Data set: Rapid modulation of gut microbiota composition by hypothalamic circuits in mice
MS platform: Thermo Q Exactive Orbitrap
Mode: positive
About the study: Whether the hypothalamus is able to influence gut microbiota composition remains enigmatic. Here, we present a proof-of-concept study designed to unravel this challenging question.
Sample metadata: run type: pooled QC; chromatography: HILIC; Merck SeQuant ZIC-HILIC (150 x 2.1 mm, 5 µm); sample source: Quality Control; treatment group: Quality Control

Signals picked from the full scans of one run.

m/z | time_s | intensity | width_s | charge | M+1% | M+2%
132.1434 | 526 | 4.8e5 | 10 | - | - | -
389.2390 | 526 | 4.8e5 | 10 | - | - | -
73.0761 | 526 | 1.1e5 | 23 | - | - | -
500.3069 | 526 | 1.1e5 | 16 | - | - | -
96.0574 | 526 | 8.3e4 | 299 | - | - | -
83.0526 | 526 | 6.3e4 | 39 | - | - | -
188.1280 | 526 | 6.1e4 | 49 | - | - | -
111.0917 | 526 | 5.5e4 | 45 | - | - | -
83.0464 | 526 | 4.5e4 | 23 | - | - | -
84.0574 | 529 | 9.5e5 | 32 | - | - | -
130.1087 | 529 | 7.8e5 | 23 | - | - | -
79.0291 | 529 | 5.6e5 | 13 | - | - | -
150.0773 | 529 | 5.2e5 | 16 | - | - | -
173.1284 | 529 | 5.0e5 | 13 | - | - | -
403.2545 | 529 | 4.9e5 | 13 | - | - | -
276.1438 | 529 | 4.4e5 | 16 | - | - | -
318.2019 | 529 | 4.0e5 | 13 | - | - | -
180.1455 | 529 | 3.9e5 | 10 | - | - | -
345.2129 | 529 | 3.5e5 | 10 | - | - | -
134.1175 | 529 | 3.0e5 | 13 | - | - | -
184.0725 | 529 | 2.7e5 | 19 | - | - | -
231.1700 | 529 | 2.5e5 | 13 | - | - | -
300.1915 | 529 | 2.4e5 | 23 | - | - | -
302.1492 | 529 | 2.0e5 | 13 | - | - | -
145.1336 | 529 | 1.6e5 | 19 | - | - | -
153.1021 | 529 | 1.0e5 | 74 | - | - | -
186.1124 | 529 | 6.9e4 | 26 | - | - | -
247.1107 | 532 | 5.0e5 | 10 | - | - | -
60.0446 | 532 | 4.2e5 | 13 | - | - | -
442.2655 | 532 | 1.8e5 | 16 | - | - | -
102.0662 | 532 | 1.8e5 | 23 | - | - | -
69.0448 | 532 | 1.5e5 | 23 | - | - | -
415.2548 | 532 | 1.5e5 | 19 | - | - | -
85.0841 | 532 | 1.3e5 | 23 | - | - | -
83.0687 | 532 | 9.6e4 | 32 | - | - | -
102.1277 | 532 | 7.5e4 | 78 | - | - | -
141.1134 | 535 | 1.2e6 | 26 | - | - | -
416.2499 | 535 | 9.7e5 | 10 | - | - | -
82.0481 | 535 | 9.1e5 | 16 | - | - | -
480.3444 | 535 | 6.4e5 | 10 | - | - | -
72.0808 | 535 | 5.3e5 | 55 | - | - | -
126.0661 | 535 | 2.8e5 | 13 | - | - | -
112.0756 | 535 | 1.1e5 | 39 | - | - | -
179.0637 | 535 | 7.5e4 | 42 | - | - | -
142.0862 | 535 | 5.2e4 | 23 | - | - | -
630.3084 | 538 | 5.4e5 | 10 | - | - | -
177.0434 | 538 | 2.1e5 | 13 | - | - | -
179.0404 | 538 | 2.1e5 | 13 | - | - | -
417.2341 | 538 | 1.9e5 | 10 | - | - | -
172.9563 | 538 | 1.0e5 | 23 | - | - | -
60.0576 | 542 | 5.5e5 | 10 | - | - | -
346.1969 | 542 | 1.3e5 | 13 | - | - | -
134.1175 | 545 | 3.7e5 | 13 | - | - | -
171.1127 | 545 | 1.5e5 | 23 | - | - | -
84.0574 | 548 | 9.1e5 | 115 | - | - | -
312.1913 | 548 | 5.6e5 | 16 | - | - | -
156.0774 | 548 | 4.2e5 | 29 | - | - | -
233.1348 | 548 | 3.8e5 | 13 | - | - | -
276.1340 | 548 | 2.9e5 | 10 | - | - | -
433.2658 | 548 | 2.5e5 | 16 | - | - | -
113.0709 | 548 | 2.2e5 | 19 | - | - | -
659.3390 | 548 | 9.0e4 | 16 | - | - | -
300.2893 | 548 | 5.8e4 | 61 | - | - | -
171.0763 | 548 | 5.8e4 | 35 | - | - | -
213.1232 | 548 | 5.7e4 | 48 | - | - | -
324.2894 | 548 | 5.6e4 | 48 | - | - | -
180.0877 | 548 | 5.5e4 | 23 | - | - | -
109.0633 | 551 | 1.1e6 | 13 | - | - | -
120.1018 | 551 | 9.1e5 | 10 | - | - | -
172.0967 | 551 | 8.9e5 | 13 | - | - | -
157.0714 | 551 | 6.7e5 | 13 | - | - | -
104.0528 | 551 | 6.4e5 | 13 | - | - | -
150.0525 | 551 | 5.6e5 | 10 | - | - | -
102.0550 | 551 | 4.0e5 | 16 | - | - | -
350.1737 | 551 | 3.1e5 | 19 | - | - | -
154.0974 | 551 | 3.1e5 | 13 | - | - | -
130.1087 | 551 | 2.9e5 | 29 | - | - | -
168.0767 | 551 | 1.7e5 | 250 | - | - | -
168.0655 | 551 | 1.7e5 | 16 | - | - | -
560.3079 | 551 | 1.5e5 | 13 | - | - | -
114.0550 | 551 | 1.4e5 | 52 | - | - | -
145.0971 | 551 | 1.2e5 | 16 | - | - | -
100.0392 | 551 | 7.0e4 | 58 | - | - | -
143.1260 | 551 | 6.0e4 | 26 | - | - | -
95.0632 | 551 | 5.3e4 | 32 | - | - | -
158.0963 | 551 | 4.0e4 | 23 | - | - | -
83.0492 | 551 | 3.9e4 | 19 | - | - | -
274.1758 | 555 | 8.7e5 | 13 | - | - | -
286.1758 | 555 | 6.9e5 | 16 | 1 | 12 | -
297.1442 | 555 | 3.6e5 | 16 | - | - | -
62.0603 | 555 | 3.2e5 | 23 | - | - | -
486.2917 | 555 | 2.9e5 | 10 | - | - | -
184.1080 | 555 | 2.8e5 | 16 | - | - | -
373.2443 | 555 | 2.4e5 | 16 | - | - | -
250.1283 | 555 | 2.4e5 | 16 | - | - | -
344.1635 | 555 | 2.1e5 | 13 | - | - | -
130.0611 | 555 | 2.0e5 | 48 | - | - | -
371.2285 | 555 | 1.9e5 | 16 | - | - | -
127.0726 | 555 | 1.6e5 | 10 | - | - | -
81.0423 | 555 | 1.4e5 | 23 | - | - | -
256.1420 | 555 | 1.2e5 | 13 | - | - | -
430.2653 | 555 | 1.1e5 | 23 | - | - | -
393.2118 | 555 | 8.1e4 | 16 | - | - | -
470.2971 | 555 | 8.0e4 | 16 | - | - | -
579.3502 | 555 | 6.8e4 | 13 | - | - | -
232.1177 | 555 | 5.7e4 | 19 | - | - | -
142.0499 | 555 | 5.2e4 | 26 | - | - | -
326.3047 | 555 | 3.5e4 | 26 | - | - | -
310.3101 | 555 | 3.3e4 | 23 | - | - | -
202.1185 | 558 | 6.7e5 | 22 | 1 | 10 | -
147.0764 | 558 | 3.9e5 | 13 | - | - | -
198.0972 | 558 | 2.5e5 | 10 | - | - | -
132.1130 | 558 | 2.4e5 | 10 | - | - | -
224.0115 | 558 | 1.1e5 | 83 | - | - | -
213.9827 | 558 | 9.9e4 | 42 | - | - | -
181.0972 | 558 | 5.2e4 | 19 | - | - | -
334.1857 | 561 | 9.5e5 | 13 | - | - | -
318.2020 | 561 | 8.3e5 | 13 | - | - | -
281.1493 | 561 | 5.2e5 | 10 | - | - | -
318.1478 | 561 | 2.7e5 | 13 | - | - | -
243.1337 | 561 | 1.9e5 | 10 | - | - | -
401.2388 | 561 | 1.0e5 | 32 | - | - | -
126.0913 | 564 | 8.5e5 | 13 | - | - | -
217.1545 | 564 | 7.0e5 | 10 | - | - | -
99.0553 | 564 | 1.2e5 | 13 | - | - | -
421.2105 | 564 | 3.9e4 | 16 | - | - | -
87.0440 | 568 | 4.6e5 | 13 | - | - | -
271.1397 | 568 | 4.5e5 | 13 | - | - | -
434.2064 | 568 | 3.9e5 | 10 | - | - | -
304.1862 | 568 | 3.6e5 | 42 | 1 | 13 | -
446.2602 | 568 | 1.9e5 | 19 | - | - | -
477.2819 | 568 | 1.7e5 | 13 | - | - | -
81.0472 | 568 | 1.7e5 | 39 | - | - | -
140.0817 | 568 | 1.4e5 | 45 | - | - | -
155.1178 | 568 | 1.2e5 | 58 | - | - | -
152.0696 | 568 | 1.1e5 | 29 | - | - | -
160.0968 | 568 | 8.7e4 | 19 | - | - | -
186.1124 | 568 | 7.3e4 | 22 | - | - | -
228.1956 | 568 | 7.1e4 | 77 | - | - | -
419.2508 | 568 | 6.2e4 | 13 | - | - | -
158.1539 | 568 | 3.7e4 | 26 | - | - | -
74.0965 | 571 | 1.2e6 | 71 | - | - | -
114.0914 | 571 | 1.2e6 | 45 | - | - | -
233.1493 | 571 | 1.1e6 | 26 | - | - | -
120.0655 | 571 | 1.1e6 | 13 | - | - | -
377.1845 | 571 | 4.1e5 | 10 | - | - | -
88.0393 | 571 | 3.9e5 | 87 | - | - | -
128.0817 | 571 | 3.6e5 | 19 | - | - | -
120.0556 | 571 | 2.8e5 | 925 | - | - | -
116.0931 | 571 | 2.6e5 | 16 | - | - | -
111.0554 | 571 | 2.3e5 | 51 | - | - | -
423.2597 | 571 | 2.2e5 | 32 | - | - | -
332.1810 | 571 | 2.1e5 | 32 | - | - | -
373.2442 | 571 | 2.0e5 | 10 | - | - | -
397.2440 | 571 | 1.6e5 | 19 | - | - | -
128.1069 | 571 | 1.5e5 | 51 | - | - | -
187.1077 | 571 | 1.4e5 | 55 | - | - | -
461.2599 | 571 | 1.1e5 | 26 | - | - | -
131.1623 | 571 | 8.8e4 | 78 | - | - | -
180.9896 | 571 | 8.1e4 | 45 | - | - | -
346.1967 | 571 | 8.0e4 | 19 | - | - | -
152.0497 | 571 | 7.2e4 | 71 | - | - | -
103.0947 | 571 | 6.5e4 | 64 | - | - | -
112.0869 | 571 | 5.7e4 | 42 | - | - | -
294.1542 | 571 | 5.0e4 | 22 | - | - | -
144.0654 | 574 | 6.2e5 | 13 | - | - | -
295.1284 | 574 | 5.6e5 | 13 | 1 | 14 | -
215.1388 | 574 | 4.6e5 | 32 | - | - | -
456.2810 | 574 | 4.0e5 | 13 | - | - | -
62.0603 | 574 | 3.7e5 | 19 | - | - | -
129.0658 | 574 | 2.2e5 | 55 | - | - | -
330.2018 | 574 | 1.6e5 | 38 | - | - | -
117.1024 | 574 | 1.5e5 | 13 | - | - | -
460.2760 | 574 | 1.1e5 | 22 | - | - | -
391.1976 | 574 | 1.0e5 | 19 | - | - | -
181.9882 | 574 | 9.9e4 | 58 | - | - | -
88.0506 | 574 | 9.5e4 | 19 | - | - | -
256.1751 | 574 | 8.6e4 | 77 | - | - | -
132.0654 | 574 | 7.0e4 | 45 | - | - | -
124.0757 | 574 | 6.9e4 | 74 | - | - | -
169.0971 | 574 | 6.7e4 | 74 | - | - | -
174.1124 | 574 | 6.1e4 | 39 | - | - | -
98.0600 | 574 | 5.9e4 | 65 | - | - | -
142.0974 | 574 | 5.1e4 | 26 | - | - | -
126.0341 | 574 | 4.9e4 | 35 | - | - | -
387.2232 | 577 | 6.4e5 | 13 | - | - | -
92.1102 | 577 | 5.3e5 | 39 | - | - | -
122.0932 | 577 | 4.0e5 | 10 | - | - | -
247.1285 | 577 | 3.6e5 | 19 | - | - | -
318.1653 | 577 | 2.8e5 | 13 | - | - | -
357.2128 | 577 | 2.4e5 | 39 | 1 | 21 | -
76.0879 | 577 | 2.3e5 | 10 | - | - | -
132.0767 | 577 | 2.2e5 | 55 | - | - | -
403.2187 | 577 | 2.1e5 | 10 | - | - | -
82.0418 | 577 | 2.1e5 | 299 | - | - | -
416.2496 | 577 | 1.7e5 | 19 | - | - | -
131.0893 | 577 | 1.6e5 | 29 | - | - | -
462.2359 | 577 | 1.4e5 | 19 | - | - | -
132.1423 | 577 | 1.3e5 | 23 | - | - | -
142.0862 | 577 | 1.3e5 | 19 | - | - | -
138.9952 | 577 | 1.0e5 | 48 | - | - | -
132.1086 | 577 | 9.6e4 | 26 | - | - | -
447.2232 | 577 | 9.6e4 | 22 | - | - | -
338.1702 | 577 | 8.8e4 | 22 | - | - | -
89.0709 | 577 | 8.6e4 | 39 | - | - | -
151.0964 | 577 | 8.0e4 | 39 | - | - | -
110.0545 | 577 | 7.8e4 | 35 | - | - | -
181.0719 | 577 | 7.6e4 | 65 | - | - | -
152.1071 | 577 | 7.5e4 | 35 | - | - | -
141.9582 | 577 | 7.3e4 | 42 | - | - | -
105.0698 | 577 | 6.6e4 | 55 | - | - | -
107.0603 | 577 | 6.3e4 | 39 | - | - | -
83.0684 | 577 | 6.0e4 | 35 | - | - | -
208.1190 | 577 | 5.9e4 | 74 | - | - | -
138.1157 | 580 | 1.1e6 | 23 | - | - | -
124.0952 | 580 | 7.5e5 | 13 | - | - | -
74.0601 | 580 | 6.2e5 | 35 | - | - | -
118.0808 | 580 | 4.6e5 | 22 | - | - | -
129.1045 | 580 | 4.2e5 | 42 | - | - | -
129.1021 | 580 | 4.0e5 | 16 | - | - | -
118.0508 | 580 | 3.6e5 | 13 | - | - | -
136.0426 | 580 | 3.3e5 | 16 | - | - | -
159.1127 | 580 | 2.5e5 | 16 | - | - | -
133.0990 | 580 | 1.9e5 | 23 | - | - | -
197.0008 | 580 | 1.9e5 | 64 | - | - | -
124.0620 | 580 | 1.8e5 | 16 | - | - | -
138.1219 | 580 | 1.7e5 | 23 | - | - | -
141.1232 | 580 | 1.3e5 | 23 | - | - | -
173.0921 | 580 | 1.1e5 | 112 | - | - | -
106.0525 | 580 | 1.1e5 | 154 | - | - | -
130.1227 | 580 | 8.6e4 | 35 | - | - | -
131.1203 | 580 | 8.1e4 | 39 | - | - | -
180.1017 | 580 | 7.6e4 | 32 | - | - | -
502.4978 | 580 | 7.0e4 | 58 | - | - | -
178.1226 | 580 | 6.5e4 | 61 | - | - | -
134.1174 | 580 | 6.4e4 | 26 | - | - | -
83.0703 | 580 | 5.7e4 | 35 | - | - | -
222.1345 | 580 | 4.4e4 | 52 | - | - | -
246.1446 | 583 | 1.2e6 | 10 | - | - | -
316.1864 | 583 | 1.0e6 | 13 | 1 | 14 | -
88.0757 | 583 | 5.4e5 | 61 | - | - | -
359.2283 | 583 | 3.7e5 | 16 | - | - | -
272.1601 | 583 | 3.6e5 | 13 | - | - | -
613.2820 | 583 | 3.1e5 | 19 | - | - | -
472.2762 | 583 | 2.3e5 | 13 | - | - | -
367.1948 | 583 | 1.0e5 | 13 | - | - | -
156.0772 | 583 | 7.8e4 | 16 | - | - | -
97.0634 | 583 | 5.4e4 | 39 | - | - | -
122.0600 | 583 | 5.3e4 | 71 | - | - | -
109.0716 | 583 | 5.2e4 | 65 | - | - | -
182.9851 | 587 | 1.1e6 | 74 | - | - | -
122.0964 | 587 | 6.5e5 | 71 | - | - | -
139.0502 | 587 | 4.7e5 | 32 | - | - | -
62.0603 | 587 | 4.5e5 | 26 | - | - | -
148.0604 | 587 | 4.3e5 | 13 | - | - | -
376.1860 | 587 | 2.5e5 | 26 | - | - | -
334.1967 | 587 | 2.2e5 | 13 | - | - | -
132.1060 | 587 | 2.2e5 | 32 | - | - | -
193.0972 | 587 | 2.1e5 | 10 | - | - | -
242.1496 | 587 | 2.1e5 | 10 | - | - | -
292.1320 | 587 | 1.7e5 | 29 | - | - | -
361.2076 | 587 | 1.3e5 | 45 | - | - | -
488.2499 | 587 | 1.2e5 | 23 | - | - | -
458.2605 | 587 | 1.2e5 | 13 | - | - | -
490.2863 | 587 | 7.8e4 | 26 | - | - | -
168.1230 | 587 | 7.5e4 | 55 | - | - | -
409.3135 | 587 | 6.1e4 | 29 | - | - | -
106.0457 | 587 | 6.1e4 | 42 | - | - | -
169.1335 | 587 | 5.4e4 | 16 | - | - | -
402.2339 | 587 | 4.8e4 | 29 | - | - | -
294.1445 | 590 | 9.7e5 | 13 | - | - | -
203.1390 | 590 | 7.8e5 | 16 | - | - | -
245.1606 | 590 | 5.3e5 | 13 | - | - | -
162.1124 | 590 | 5.0e5 | 13 | - | - | -
116.0818 | 590 | 4.6e5 | 26 | - | - | -
331.1971 | 590 | 3.6e5 | 23 | - | - | -
343.1972 | 590 | 2.6e5 | 16 | - | - | -
306.1444 | 590 | 2.0e5 | 10 | - | - | -
447.2443 | 590 | 1.6e5 | 29 | - | - | -
198.0971 | 590 | 1.1e5 | 13 | - | - | -
121.0397 | 590 | 1.1e5 | 35 | - | - | -
599.3888 | 590 | 9.8e4 | 23 | - | - | -
201.1231 | 590 | 9.1e4 | 55 | - | - | -
158.1175 | 593 | 7.2e5 | 13 | - | - | -
141.0658 | 593 | 6.7e5 | 19 | - | - | -
290.1705 | 593 | 4.6e5 | 19 | - | - | -
146.9803 | 597 | 8.0e5 | 77 | - | - | -
152.0705 | 597 | 4.3e5 | 29 | - | - | -
121.0647 | 597 | 4.0e5 | 16 | - | - | -
324.1552 | 597 | 3.8e5 | 10 | - | - | -
414.2341 | 597 | 1.5e5 | 22 | - | - | -
419.2501 | 597 | 9.6e4 | 16 | - | - | -
184.9855 | 600 | 1.5e5 | 67 | - | - | -
131.0896 | 600 | 1.2e5 | 60 | - | - | -
230.1861 | 603 | 1.1e6 | 13 | - | - | -
231.1449 | 603 | 1.1e6 | 13 | - | - | -
176.1392 | 603 | 8.8e5 | 9 | - | - | -
356.3519 | 603 | 4.9e5 | 386 | - | - | -
253.1176 | 603 | 3.3e5 | 16 | - | - | -
282.1190 | 603 | 3.2e5 | 9 | - | - | -
376.3206 | 603 | 2.8e5 | 591 | - | - | -
141.1023 | 603 | 1.6e5 | 196 | - | - | -
106.0499 | 603 | 1.4e5 | 83 | - | - | -
109.0633 | 603 | 1.3e5 | 19 | - | - | -
92.0023 | 603 | 1.2e5 | 16 | - | - | -
300.2012 | 603 | 1.0e5 | 64 | - | - | -
94.0621 | 603 | 9.1e4 | 38 | - | - | -
118.0957 | 606 | 7.9e5 | 13 | - | - | -
156.0421 | 606 | 6.9e5 | 16 | - | - | -
130.1087 | 606 | 1.8e5 | 42 | - | - | -
324.2894 | 606 | 9.0e4 | 61 | - | - | -
92.0368 | 606 | 8.8e4 | 122 | - | - | -
167.1178 | 606 | 7.0e4 | 93 | - | - | -
118.1194 | 609 | 9.0e5 | 19 | - | - | -
177.1344 | 609 | 6.6e5 | 13 | - | - | -
145.1083 | 609 | 5.8e5 | 16 | - | - | -
245.1607 | 609 | 4.3e5 | 13 | - | - | -
317.1816 | 609 | 3.4e5 | 16 | - | - | -
195.1227 | 609 | 1.6e5 | 115 | - | - | -
166.1024 | 612 | 9.3e5 | 13 | - | - | -
67.0418 | 612 | 6.0e5 | 96 | - | - | -
262.1283 | 612 | 3.6e5 | 16 | - | - | -
212.0949 | 612 | 1.4e5 | 35 | - | - | -
302.1707 | 612 | 1.1e5 | 29 | - | - | -
160.0968 | 612 | 9.8e4 | 13 | - | - | -
81.0251 | 612 | 7.0e4 | 144 | - | - | -
75.0554 | 612 | 6.7e4 | 99 | - | - | -
246.1444 | 616 | 4.4e5 | 13 | - | - | -
129.1046 | 616 | 3.4e5 | 45 | - | - | -
143.0814 | 616 | 3.1e5 | 13 | - | - | -
126.0547 | 616 | 2.9e5 | 25 | - | - | -
196.0968 | 616 | 2.0e5 | 13 | - | - | -
145.1335 | 616 | 1.3e5 | 45 | - | - | -
102.0662 | 616 | 1.2e5 | 13 | - | - | -
226.1184 | 616 | 1.2e5 | 150 | - | - | -
387.2234 | 616 | 1.2e5 | 16 | - | - | -
116.0825 | 616 | 1.1e5 | 10 | - | - | -
190.1073 | 616 | 8.4e4 | 16 | - | - | -
148.0603 | 616 | 8.2e4 | 45 | - | - | -
115.0867 | 619 | 5.8e5 | 22 | - | - | -
334.1395 | 619 | 2.4e5 | 13 | - | - | -
247.1287 | 619 | 2.3e5 | 13 | - | - | -
142.0862 | 619 | 1.9e5 | 26 | - | - | -
80.0496 | 619 | 1.6e5 | 424 | - | - | -
148.0999 | 619 | 1.6e5 | 16 | - | - | -
142.1105 | 619 | 1.2e5 | 38 | - | - | -
318.1654 | 619 | 8.6e4 | 32 | - | - | -
117.0746 | 622 | 1.2e6 | 16 | - | - | -
128.0706 | 622 | 7.0e5 | 26 | - | - | -
175.1075 | 625 | 1.1e6 | 13 | - | - | -
320.1812 | 625 | 1.5e5 | 29 | - | - | -
373.2076 | 625 | 9.5e4 | 16 | - | - | -
102.1277 | 625 | 8.5e4 | 57 | - | - | -
405.2342 | 625 | 8.5e4 | 19 | - | - | -
311.0726 | 628 | 9.8e5 | 16 | - | - | -
267.1336 | 628 | 9.2e5 | 13 | - | - | -
126.0341 | 628 | 6.7e5 | 16 | - | - | -
108.0682 | 628 | 6.5e5 | 459 | - | - | -
127.0502 | 628 | 6.2e5 | 13 | - | - | -
142.1168 | 628 | 4.0e5 | 89 | - | - | -
106.0863 | 628 | 3.6e5 | 13 | - | - | -
357.2492 | 628 | 2.2e5 | 16 | - | - | -
116.1069 | 628 | 2.1e5 | 70 | - | - | -
82.0526 | 628 | 1.3e5 | 116 | - | - | -
502.4977 | 628 | 1.1e5 | 105 | - | - | -
173.0780 | 628 | 9.5e4 | 29 | - | - | -
133.0989 | 628 | 8.2e4 | 41 | - | - | -
357.2125 | 628 | 4.8e4 | 26 | - | - | -
144.9822 | 632 | 9.7e5 | 16 | - | - | -
79.0291 | 632 | 7.7e5 | 189 | - | - | -
67.0418 | 632 | 7.2e5 | 35 | - | - | -
144.0654 | 632 | 4.3e5 | 25 | - | - | -
219.0798 | 632 | 4.2e5 | 13 | - | - | -
353.3240 | 632 | 2.0e5 | 250 | - | - | -
155.1179 | 632 | 1.3e5 | 41 | - | - | -
317.1813 | 632 | 1.1e5 | 13 | - | - | -
154.0861 | 632 | 9.2e4 | 25 | - | - | -
155.0815 | 632 | 8.9e4 | 58 | - | - | -
166.1229 | 632 | 8.8e4 | 25 | - | - | -
64.0172 | 632 | 8.7e4 | 16 | - | - | -
130.1227 | 632 | 8.6e4 | 48 | - | - | -
169.0972 | 632 | 8.2e4 | 58 | - | - | -
430.2297 | 632 | 7.2e4 | 19 | - | - | -
80.0369 | 632 | 7.1e4 | 273 | - | - | -
130.0611 | 632 | 6.3e4 | 32 | - | - | -
142.0973 | 632 | 5.6e4 | 32 | - | - | -
406.2946 | 632 | 5.1e4 | 189 | - | - | -
533.3244 | 632 | 4.0e4 | 35 | - | - | -
103.0390 | 635 | 9.0e5 | 13 | - | - | -
184.0942 | 635 | 6.9e5 | 16 | - | - | -
151.0965 | 635 | 9.5e4 | 38 | - | - | -
409.3137 | 635 | 8.6e4 | 115 | - | - | -
331.1968 | 635 | 8.4e4 | 29 | - | - | -
389.2026 | 635 | 6.5e4 | 16 | - | - | -
269.1070 | 635 | 6.3e4 | 54 | - | - | -
110.0546 | 635 | 6.2e4 | 26 | - | - | -
432.2798 | 635 | 6.1e4 | 35 | - | - | -
123.0998 | 635 | 5.6e4 | 54 | - | - | -
310.3100 | 635 | 4.9e4 | 54 | - | - | -
162.0559 | 638 | 9.5e5 | 13 | 1 | 14 | -
